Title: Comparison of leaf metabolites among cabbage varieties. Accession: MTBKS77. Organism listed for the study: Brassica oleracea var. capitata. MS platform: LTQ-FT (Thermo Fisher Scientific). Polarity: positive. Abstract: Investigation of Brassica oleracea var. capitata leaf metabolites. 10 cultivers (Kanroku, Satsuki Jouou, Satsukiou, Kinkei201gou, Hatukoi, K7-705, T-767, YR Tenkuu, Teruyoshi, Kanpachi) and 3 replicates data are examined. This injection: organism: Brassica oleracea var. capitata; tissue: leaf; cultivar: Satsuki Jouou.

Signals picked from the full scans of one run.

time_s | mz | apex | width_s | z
2988 | 764.567 | 1.8e4 | 38 | 1
2988 | 1020.753 | 1.5e4 | 48 | -
2988 | 597.487 | 1.2e4 | 9 | -
2988 | 249.206 | 9.4e3 | 41 | -
2990 | 1184.168 | 4.1e4 | 40 | -
2990 | 309.999 | 2.5e4 | 10 | -
2990 | 627.481 | 2.5e4 | 28 | -
2990 | 747.490 | 2.1e4 | 12 | -
2990 | 1065.638 | 1.8e4 | 60 | 1
2990 | 463.131 | 1.4e4 | 45 | -
2990 | 1332.040 | 1.1e4 | 9 | -
2990 | 1119.769 | 9.3e3 | 33 | -
2992 | 864.584 | 4.3e4 | 28 | -
2994 | 1101.613 | 1.8e4 | 79 | -
2994 | 586.444 | 1.4e4 | 14 | -
2994 | 818.562 | 1.3e4 | 19 | -
2994 | 715.454 | 1.2e4 | 33 | -
2994 | 307.227 | 9.5e3 | 17 | -
2994 | 345.282 | 8.3e3 | 10 | -
2995 | 1184.668 | 4.1e4 | 36 | -
2995 | 382.029 | 3.4e4 | 41 | -
2995 | 826.560 | 1.5e4 | 42 | -
2995 | 769.472 | 1.2e4 | 19 | -
2995 | 327.271 | 1.2e4 | 17 | -
2997 | 309.997 | 2.9e4 | 21 | -
2997 | 379.033 | 1.4e4 | 24 | -
2997 | 378.018 | 1.3e4 | 14 | -
2997 | 764.464 | 1.3e4 | 34 | -
2997 | 235.173 | 1.2e4 | 49 | -
2997 | 1134.748 | 1.2e4 | 35 | -
2999 | 1085.695 | 1.1e4 | 33 | -
2999 | 1102.773 | 8.6e3 | 53 | -
2999 | 725.475 | 6.8e3 | 16 | -
3001 | 540.612 | 4.5e4 | 88 | -
3001 | 716.523 | 1.2e4 | 41 | -
3001 | 693.449 | 8.5e3 | 17 | -
3002 | 235.185 | 1.3e4 | 31 | -
3002 | 378.048 | 1.2e4 | 66 | -
3002 | 782.573 | 9.8e3 | 15 | -
3004 | 376.021 | 2.4e4 | 15 | -
3004 | 541.281 | 1.7e4 | 24 | -
3004 | 1101.633 | 1.4e4 | 56 | -
3006 | 1021.767 | 1.2e4 | 26 | -
3006 | 379.047 | 1.1e4 | 40 | -
3006 | 811.378 | 9.5e3 | 9 | -
3006 | 1120.649 | 7.0e3 | 10 | -
3007 | 1316.742 | 1.2e4 | 17 | -
3007 | 1140.578 | 1.2e4 | 45 | -
3007 | 759.574 | 1.1e4 | 17 | -
3007 | 810.437 | 9.7e3 | 25 | -
3007 | 609.314 | 6.7e3 | 12 | -
3009 | 377.047 | 1.3e4 | 18 | -
3009 | 740.523 | 1.3e4 | 16 | -
3009 | 430.371 | 1.0e4 | 32 | -
3009 | 780.589 | 9.6e3 | 50 | -
3009 | 781.578 | 8.6e3 | 30 | -
3011 | 512.416 | 1.4e4 | 11 | -
3011 | 376.051 | 1.1e4 | 79 | -
3011 | 1123.792 | 9.9e3 | 21 | 1
3013 | 235.165 | 1.6e4 | 39 | -
3013 | 1107.675 | 1.2e4 | 70 | -
3013 | 249.206 | 1.2e4 | 18 | -
3013 | 610.296 | 1.0e4 | 23 | -
3013 | 1119.797 | 8.8e3 | 23 | -
3013 | 727.396 | 7.9e3 | 9 | -
3013 | 707.432 | 7.8e3 | 44 | -
3014 | 780.515 | 2.9e4 | 80 | -
3014 | 781.542 | 1.3e4 | 55 | -
3016 | 380.042 | 1.3e4 | 11 | -
3016 | 733.486 | 9.6e3 | 16 | -
3016 | 780.484 | 8.8e3 | 23 | -
3018 | 1127.692 | 1.2e4 | 28 | -
3020 | 1139.696 | 1.2e4 | 21 | -
3022 | 1341.839 | 2.4e4 | 36 | 1
3022 | 376.021 | 1.6e4 | 14 | -
3022 | 780.574 | 1.6e4 | 57 | -
3022 | 608.267 | 1.3e4 | 45 | -
3022 | 735.571 | 1.2e4 | 14 | -
3022 | 1104.707 | 1.0e4 | 41 | -
3024 | 1118.764 | 1.1e4 | 13 | -
3025 | 308.000 | 4.5e4 | 27 | -
3025 | 732.593 | 4.5e4 | 22 | 1
3025 | 732.501 | 3.0e4 | 20 | 1
3025 | 1176.696 | 2.8e4 | 27 | 1
3025 | 754.545 | 2.0e4 | 31 | -
3025 | 378.018 | 1.5e4 | 13 | -
3025 | 1093.844 | 1.3e4 | 23 | -
3025 | 468.390 | 1.1e4 | 11 | -
3027 | 1464.121 | 3.9e4 | 22 | 1
3027 | 1340.837 | 3.2e4 | 34 | -
3029 | 382.029 | 3.5e4 | 27 | -
3029 | 309.997 | 3.1e4 | 14 | -
3029 | 726.344 | 1.4e4 | 23 | -
3029 | 1369.386 | 1.2e4 | 9 | -
3029 | 496.116 | 8.6e3 | 14 | -
3031 | 1176.194 | 3.3e4 | 18 | 1
3031 | 782.560 | 2.4e4 | 41 | -
3031 | 469.354 | 2.0e4 | 38 | -
3031 | 266.232 | 1.8e4 | 53 | -
3031 | 781.518 | 1.5e4 | 79 | -
3031 | 1102.614 | 7.5e3 | 18 | -
3032 | 570.509 | 1.2e4 | 18 | -
3032 | 1036.778 | 1.1e4 | 23 | -
3032 | 734.532 | 1.1e4 | 29 | -
3034 | 770.518 | 1.3e4 | 18 | -
3034 | 223.570 | 1.0e4 | 29 | -
3034 | 1140.571 | 1.0e4 | 16 | -
3036 | 1083.688 | 4.5e4 | 290 | -
3036 | 780.538 | 2.9e4 | 14 | -
3036 | 782.573 | 1.2e4 | 25 | -
3038 | 540.947 | 3.7e4 | 67 | -
3038 | 308.000 | 3.2e4 | 9 | -
3038 | 309.997 | 2.8e4 | 11 | -
3040 | 235.165 | 1.1e4 | 9 | -
3041 | 1092.840 | 1.5e4 | 70 | -
3041 | 1118.793 | 1.0e4 | 11 | -
3043 | 782.560 | 2.5e4 | 20 | -
3043 | 630.191 | 1.7e4 | 38 | -
3043 | 556.172 | 1.1e4 | 14 | -
3045 | 495.114 | 4.2e4 | 355 | -
3045 | 380.337 | 1.4e4 | 10 | -
3047 | 781.592 | 7.9e3 | 14 | -
3049 | 769.566 | 3.2e4 | 26 | -
3049 | 589.483 | 2.0e4 | 29 | -
3049 | 1316.741 | 1.3e4 | 35 | -
3049 | 704.210 | 1.1e4 | 60 | -
3050 | 930.616 | 2.6e4 | 24 | 1
3050 | 1317.754 | 2.0e4 | 81 | -
3050 | 266.232 | 1.4e4 | 12 | -
3050 | 1019.750 | 1.4e4 | 35 | -
3050 | 1021.767 | 1.2e4 | 53 | -
3050 | 269.809 | 1.0e4 | 24 | -
3050 | 768.546 | 1.0e4 | 17 | -
3052 | 308.000 | 4.3e4 | 26 | -
3052 | 727.510 | 1.9e4 | 38 | -
3052 | 1101.634 | 1.6e4 | 24 | -
3052 | 1101.766 | 1.2e4 | 61 | -
3052 | 1125.761 | 1.0e4 | 60 | -
3052 | 768.524 | 9.9e3 | 31 | -
3052 | 1140.573 | 9.7e3 | 29 | -
3054 | 629.194 | 2.8e4 | 47 | -
3054 | 666.604 | 1.6e4 | 8 | -
3054 | 249.206 | 8.5e3 | 17 | -
3055 | 430.371 | 1.7e4 | 36 | -
3055 | 1085.695 | 1.4e4 | 15 | -
3055 | 740.523 | 1.3e4 | 23 | -
3055 | 597.487 | 9.9e3 | 15 | -
3055 | 640.287 | 9.5e3 | 29 | -
3057 | 726.507 | 4.4e4 | 51 | -
3057 | 758.571 | 2.6e4 | 20 | -
3057 | 726.343 | 1.4e4 | 42 | -
3057 | 359.753 | 1.3e4 | 22 | -
3059 | 725.495 | 2.7e4 | 34 | -
3059 | 1123.794 | 1.3e4 | 35 | -
3059 | 1118.792 | 1.1e4 | 37 | -
3059 | 1083.618 | 9.3e3 | 8 | -
3060 | 1084.691 | 3.0e4 | 189 | -
3060 | 716.522 | 1.2e4 | 8 | -
3062 | 609.269 | 2.5e4 | 40 | -
3062 | 1036.777 | 1.4e4 | 19 | -
3062 | 497.111 | 1.2e4 | 58 | -
3064 | 810.437 | 9.8e3 | 26 | -
3064 | 818.914 | 8.5e3 | 12 | -
3065 | 376.022 | 2.3e4 | 36 | -
3065 | 1139.573 | 1.7e4 | 149 | -
3067 | 828.657 | 2.4e4 | 38 | 1
3069 | 336.326 | 3.0e4 | 14 | -
3069 | 377.046 | 1.7e4 | 22 | -
3069 | 1372.378 | 1.2e4 | 16 | -
3071 | 777.233 | 1.4e4 | 37 | -
3071 | 223.569 | 7.5e3 | 16 | -
3072 | 1342.842 | 1.7e4 | 18 | -
3072 | 1121.732 | 1.5e4 | 85 | -
3072 | 1066.641 | 8.4e3 | 22 | -
3072 | 733.486 | 7.2e3 | 13 | -
3074 | 336.326 | 3.6e4 | 9 | -
3074 | 1120.655 | 9.6e3 | 16 | -
3076 | 1177.699 | 1.4e4 | 11 | -
3076 | 1104.705 | 9.0e3 | 27 | -
3078 | 658.510 | 2.1e4 | 20 | -
3078 | 379.045 | 1.7e4 | 7 | -
3078 | 641.270 | 1.7e4 | 20 | -
3078 | 1318.759 | 1.6e4 | 71 | -
3078 | 380.043 | 1.6e4 | 11 | -
3078 | 1139.731 | 1.1e4 | 67 | -
3080 | 382.029 | 3.9e4 | 23 | -
3080 | 376.021 | 1.9e4 | 15 | -
3080 | 770.519 | 1.5e4 | 27 | -
3080 | 378.018 | 1.5e4 | 15 | -
3080 | 570.509 | 1.5e4 | 9 | -
3083 | 1340.838 | 3.6e4 | 32 | 1
3083 | 1464.121 | 3.5e4 | 25 | 1
3083 | 1176.195 | 2.8e4 | 34 | 2
3083 | 469.354 | 2.7e4 | 63 | 1
3083 | 366.272 | 2.4e4 | 21 | -
3083 | 311.995 | 1.4e4 | 42 | -
3083 | 1092.838 | 8.0e3 | 11 | -
3085 | 624.396 | 1.4e4 | 13 | -
3085 | 612.208 | 8.4e3 | 14 | -
3087 | 249.206 | 1.0e4 | 30 | -
